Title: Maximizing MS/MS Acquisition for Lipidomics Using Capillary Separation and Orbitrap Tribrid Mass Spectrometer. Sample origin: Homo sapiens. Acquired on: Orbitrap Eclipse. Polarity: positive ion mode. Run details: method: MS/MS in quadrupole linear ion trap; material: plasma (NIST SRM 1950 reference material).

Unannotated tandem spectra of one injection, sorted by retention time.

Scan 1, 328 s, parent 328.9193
MZ:
80.9540 90.9161 98.9921 123.0400 142.9331 174.9050 202.1400 225.9960 240.2700 270.8910
norm. int.:
71 50 999 58 54 96 44 35 56 158

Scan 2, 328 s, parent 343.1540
MZ:
72.9690 81.0240 102.0830 123.0820 143.1271 145.1280 162.9921 202.0670 216.1871 220.0421
norm. int.:
47 42 53 100 59 62 66 579 47 999

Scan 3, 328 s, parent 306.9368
MZ:
86.0731 90.9810 99.0351 145.1601 163.0140 170.9001 219.1200 238.8751 246.8870 289.1771
norm. int.:
99 549 112 92 67 999 74 78 74 75

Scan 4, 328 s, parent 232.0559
MZ:
54.9310 90.9410 147.9011 150.0190 176.0101 194.0251 201.9980 204.0580 206.0971 222.0871
norm. int.:
170 96 113 198 155 201 100 999 326 186

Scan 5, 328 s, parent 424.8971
MZ:
90.9361 99.0710 184.1191 220.9211 288.9221 298.9960 302.2541 374.9700 384.7650 385.4201
norm. int.:
994 167 165 999 741 118 140 122 333 131

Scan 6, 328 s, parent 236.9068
MZ:
57.0081 58.9650 90.9600 94.9501 97.1301 109.0630 161.0141 179.0371 219.1050 220.0271
norm. int.:
214 490 999 303 211 218 206 279 233 332

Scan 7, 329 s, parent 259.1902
MZ:
86.0110 100.9840 111.0530 129.0200 156.8950 159.0311 166.9960 182.8880 212.9410 215.0441
norm. int.:
234 185 192 403 238 875 365 186 419 999

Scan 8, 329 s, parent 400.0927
MZ:
57.0290 86.1151 88.0860 110.9500 128.9900 199.1431 215.0460 234.0300 240.8621 258.9041
norm. int.:
173 191 181 188 229 272 768 186 598 999

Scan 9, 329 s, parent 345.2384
MZ:
102.1141 204.0880 222.0820
norm. int.:
76 286 999

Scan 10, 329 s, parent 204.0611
MZ:
54.9800 56.9160 86.0500 88.0781 100.0861 147.9910 149.9550 168.0240 173.9361 182.9430
norm. int.:
456 81 179 112 999 210 248 442 132 128

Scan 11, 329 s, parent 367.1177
MZ:
59.0000 84.8840 101.0530 142.0110 163.8920 226.0780 226.9651 244.0090 244.9171 351.2080
norm. int.:
213 228 999 97 70 377 510 821 806 77

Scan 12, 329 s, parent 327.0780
MZ:
81.0030 84.0661 98.9850 102.1150 123.0881 201.8990 221.0910 225.0100 228.0710 239.1120
norm. int.:
212 157 409 155 189 251 778 316 191 999

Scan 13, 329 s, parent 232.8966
MZ:
56.9351 58.9470 84.9530 96.9950 148.9600 158.8760 176.9210 186.8060 205.1340 215.1620
norm. int.:
552 774 571 999 991 479 906 545 915 793

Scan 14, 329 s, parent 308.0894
MZ:
58.9341 101.0530 164.0460 184.7970 185.1210 203.0780 230.9620 249.0020 259.0020 289.9270
norm. int.:
823 999 490 256 267 442 224 417 311 454

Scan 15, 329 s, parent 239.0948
MZ:
73.0430 90.9650 91.9560 98.9260 116.9420 124.9891 126.0741 193.9950 214.0371 222.0280
norm. int.:
179 429 171 408 300 221 251 169 340 999

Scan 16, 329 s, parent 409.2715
MZ:
56.9460 83.0920 102.0351 123.0491 185.1260 229.0270 250.1200 271.0120 278.9800 341.1141
norm. int.:
151 127 207 280 143 999 179 903 139 141

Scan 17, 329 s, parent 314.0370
MZ:
54.9310 56.9660 80.9621 91.0120 92.0061 99.0411 148.9780 149.9600 153.0841 225.0580
norm. int.:
715 39 533 860 510 109 402 291 56 999

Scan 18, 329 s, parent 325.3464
MZ:
56.9480 68.9630 83.1131 85.0040 95.0991 123.0480 135.0210 149.1101 163.9431 307.3660
norm. int.:
999 447 546 848 233 337 258 248 273 245

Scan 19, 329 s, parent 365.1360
MZ:
80.9370 90.9490 123.0761 148.9921 201.9701 242.1330 244.7260 246.0990 319.0530 347.0110
norm. int.:
644 999 543 400 345 504 323 314 337 372

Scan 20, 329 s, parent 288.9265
MZ:
80.9750 91.0070 99.0610 147.9600 166.0961 220.9360
norm. int.:
32 999 91 129 94 128

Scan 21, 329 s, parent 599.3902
MZ:
84.0030 102.1340 123.1581 166.1650 184.1221 216.1911 298.3070 302.1230 385.2650 499.3110
norm. int.:
84 240 97 121 725 579 999 173 356 257

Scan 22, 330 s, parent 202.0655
MZ:
61.9911 84.0711 85.0630 99.0520 100.9840 102.1360 114.0520 115.1470 123.0281 145.0491
norm. int.:
379 174 82 146 55 999 53 87 92 235

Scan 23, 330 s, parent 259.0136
MZ:
54.9400 86.0720 101.0451 128.9651 158.9431 166.9580 184.9890 213.0011 214.9850 230.9831
norm. int.:
193 237 174 290 769 334 183 488 999 302

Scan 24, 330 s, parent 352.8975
MZ:
80.9160 90.9890 99.0730 100.0590 102.1080 144.9420 158.9310 201.8920 229.9670 302.9390
norm. int.:
999 855 421 293 332 138 416 173 214 235

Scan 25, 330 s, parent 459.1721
MZ:
123.0930 149.0041 167.0040 216.1400 225.0051 226.0200 246.2061 298.9471 300.0050 360.1451
norm. int.:
341 183 195 999 203 279 629 209 292 234

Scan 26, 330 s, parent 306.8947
MZ:
58.9560 81.0070 85.9281 90.9351 99.0000 101.9900 165.0140 170.9150 246.8451 288.9691
norm. int.:
84 182 86 680 83 107 104 999 98 117

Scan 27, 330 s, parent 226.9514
MZ:
54.9400 55.9450 56.9520 72.9061 83.0090 84.0201 88.0421 90.9310 145.0511 200.0820
norm. int.:
999 598 129 256 498 537 136 219 133 163

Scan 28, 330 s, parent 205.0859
MZ:
54.9660 86.0291 88.1000 100.1291 147.9650 149.9720 166.0050 167.9931 174.0110 182.8871
norm. int.:
530 198 125 999 297 187 92 261 113 113

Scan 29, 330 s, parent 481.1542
MZ:
151.0881 208.9910 216.8910 272.9631 277.2420 299.9891 351.7910 372.1181 372.7360 413.3030
norm. int.:
570 650 784 564 625 999 672 721 636 810

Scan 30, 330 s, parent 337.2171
MZ:
86.9711 101.9181 123.0820 142.0320 143.1140 193.0920 202.0281 215.1890 230.8940 268.8621
norm. int.:
764 976 999 354 316 446 367 688 516 633

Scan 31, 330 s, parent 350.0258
MZ:
81.0410 98.9830 123.1190 143.0110 158.9710 163.9350 202.1070 216.0020 241.9530 250.1921
norm. int.:
356 377 756 716 418 999 558 971 416 576

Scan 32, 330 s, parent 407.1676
MZ:
56.8930 81.0011 102.0080 146.1380 202.1010 234.1080 270.9440 292.8880 334.9950 356.9590
norm. int.:
212 219 999 216 234 212 779 256 773 400

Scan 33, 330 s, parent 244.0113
MZ:
69.0050 84.0840 98.9590 101.0201 115.0230 164.0460 204.0470 205.0770 222.0240 223.0950
norm. int.:
562 387 340 336 999 673 649 480 299 365

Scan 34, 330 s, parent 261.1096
MZ:
54.9390 81.0281 95.0401 149.0040 155.1961 159.8671 203.0950 218.8590 219.2101 243.1860
norm. int.:
252 486 242 219 228 285 338 308 369 999

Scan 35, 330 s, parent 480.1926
MZ:
222.9520 224.1620 226.9020 239.0471 284.2020 301.0641 302.0410 335.8231 372.9771 412.7250
norm. int.:
445 365 437 753 371 553 469 426 999 361

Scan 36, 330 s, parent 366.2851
MZ:
58.9340 81.0640 87.9260 91.0450 101.0761 102.0480 334.9140 335.2190 348.2550 355.7661
norm. int.:
321 199 302 210 999 214 284 205 311 195

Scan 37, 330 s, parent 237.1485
MZ:
57.0000 58.9751 83.0110 90.9670 95.0311 121.0530 161.0441 181.1071 190.9720 219.1330
norm. int.:
445 817 403 999 649 628 494 398 379 463

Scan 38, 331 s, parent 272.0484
MZ:
57.0080 57.9140 91.0690 109.1250 143.0510 164.9430 199.0371 215.2220 244.9700 255.1640
norm. int.:
294 285 875 268 318 594 223 332 999 846

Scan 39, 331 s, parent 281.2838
MZ:
56.9830 73.0280 80.9661 90.9980 95.0470 150.0260 151.1031 265.0340 266.8750 267.2190
norm. int.:
472 657 198 999 253 304 365 710 914 404

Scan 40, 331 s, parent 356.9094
MZ:
73.0591 90.9581 123.1080 143.0300 202.0681 216.1220 220.8701 250.1311 286.9980 288.9320
norm. int.:
191 999 188 267 218 390 870 140 188 305

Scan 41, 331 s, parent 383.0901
MZ:
126.1150 159.9731 216.0571 241.9451 259.7820 260.1340 268.9780 314.8751 326.9021 337.0440
norm. int.:
211 58 385 999 168 144 49 105 70 62

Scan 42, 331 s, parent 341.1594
MZ:
55.0131 56.9970 73.0090 80.9761 91.0751 99.0301 123.0830 244.9460 273.0230 324.9130
norm. int.:
165 33 594 62 620 999 31 55 119 165

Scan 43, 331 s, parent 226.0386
MZ:
54.9621 56.9411 72.9850 83.0930 84.9221 91.0561 209.1540
norm. int.:
999 36 216 480 112 859 35

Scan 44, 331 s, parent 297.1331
MZ:
57.0131 69.0260 72.9930 81.0880 91.0051 224.9870 226.0700 227.0891 229.0031 283.0090
norm. int.:
296 158 271 196 347 490 217 999 286 151

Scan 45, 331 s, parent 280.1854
MZ:
57.0041 57.9980 81.0270 87.0410 101.0410 123.0691 149.0350 150.0040 202.2030 238.0591
norm. int.:
231 214 118 57 70 107 999 941 64 57

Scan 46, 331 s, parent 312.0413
MZ:
73.0040 91.0380 176.0541 201.9800 220.9260 222.0100 225.1680 225.9960 239.1730 240.1360
norm. int.:
172 181 146 167 255 999 169 425 448 994

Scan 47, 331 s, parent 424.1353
MZ:
99.0090 102.0780 123.1220 142.1731 142.9970 283.1761 300.8581 324.3310 350.3280 355.9090
norm. int.:
999 129 84 75 70 71 192 93 72 109

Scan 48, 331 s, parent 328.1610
MZ:
83.9840 98.9540 123.0251 142.9900 202.1130 216.0551 221.1070 224.9580 228.0601 239.0331
norm. int.:
131 159 268 209 333 126 795 350 136 999

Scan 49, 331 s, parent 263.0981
MZ:
64.9280 80.9630 83.0500 95.0971 202.9970 204.1680 206.9550 216.9400 245.1681 263.0950
norm. int.:
71 133 73 110 87 62 99 106 74 999

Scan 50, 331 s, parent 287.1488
MZ:
54.9080 69.0381 83.0250 86.0571 90.9601 99.1070 111.0230 161.0191 166.9300 268.9090
norm. int.:
288 561 336 219 225 999 373 208 340 207

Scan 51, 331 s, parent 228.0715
MZ:
54.9691 55.9880 59.9380 72.9560 83.0701 87.9750 90.9560 121.0330 145.0001 199.9520
norm. int.:
999 781 357 359 498 354 461 291 226 368

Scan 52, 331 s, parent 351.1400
MZ:
91.0130 101.0360 102.1000 123.1340 201.9880 203.0240 216.0941 228.0331 301.0230 333.0390
norm. int.:
514 928 403 344 348 213 231 999 351 248

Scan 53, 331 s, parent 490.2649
MZ:
99.0210 123.0730 128.1360 175.9080 208.0700 246.1060 366.8880 390.2260 401.8320 422.0191
norm. int.:
999 197 139 169 136 762 178 136 192 119

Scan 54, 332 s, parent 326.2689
MZ:
56.9651 58.9231 85.0201 88.0000 89.0860 117.0850 121.0630 164.9600 183.0320 242.9621
norm. int.:
644 999 359 254 210 326 287 157 215 161

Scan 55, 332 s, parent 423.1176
MZ:
90.9441 158.9200 218.9601 224.9000 234.8891 287.0110 299.9471 300.2910 305.0460 376.7170
norm. int.:
619 303 301 254 289 403 999 469 358 237

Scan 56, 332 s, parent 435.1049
MZ:
99.0480 123.0930 163.9641 184.0440 202.1140 284.1151 285.1540 312.9500 335.2851 385.1560
norm. int.:
578 647 209 182 999 275 294 195 392 215

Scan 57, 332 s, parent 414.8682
MZ:
73.0120 90.9980 119.0780 142.9691 220.7520 221.0530 278.7350 288.7601 344.9620 346.7290
norm. int.:
353 701 197 271 205 188 109 178 999 160

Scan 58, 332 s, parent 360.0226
MZ:
99.0390 100.0630 101.0741 102.1040 115.0740 123.0690 159.0301 162.9961 163.9541 216.0690
norm. int.:
725 329 329 941 241 396 369 999 270 551

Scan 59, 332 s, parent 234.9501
MZ:
56.9081 69.0040 81.0500 86.0691 95.0711 101.1190 102.1210 109.0690 123.1350 179.0470
norm. int.:
999 82 139 261 80 73 274 66 281 938

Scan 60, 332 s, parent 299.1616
MZ:
54.9270 57.0070 82.9530 84.9930 95.0051 101.0401 230.9630 280.9620 281.2990 283.0400
norm. int.:
287 444 205 181 175 222 999 317 255 315
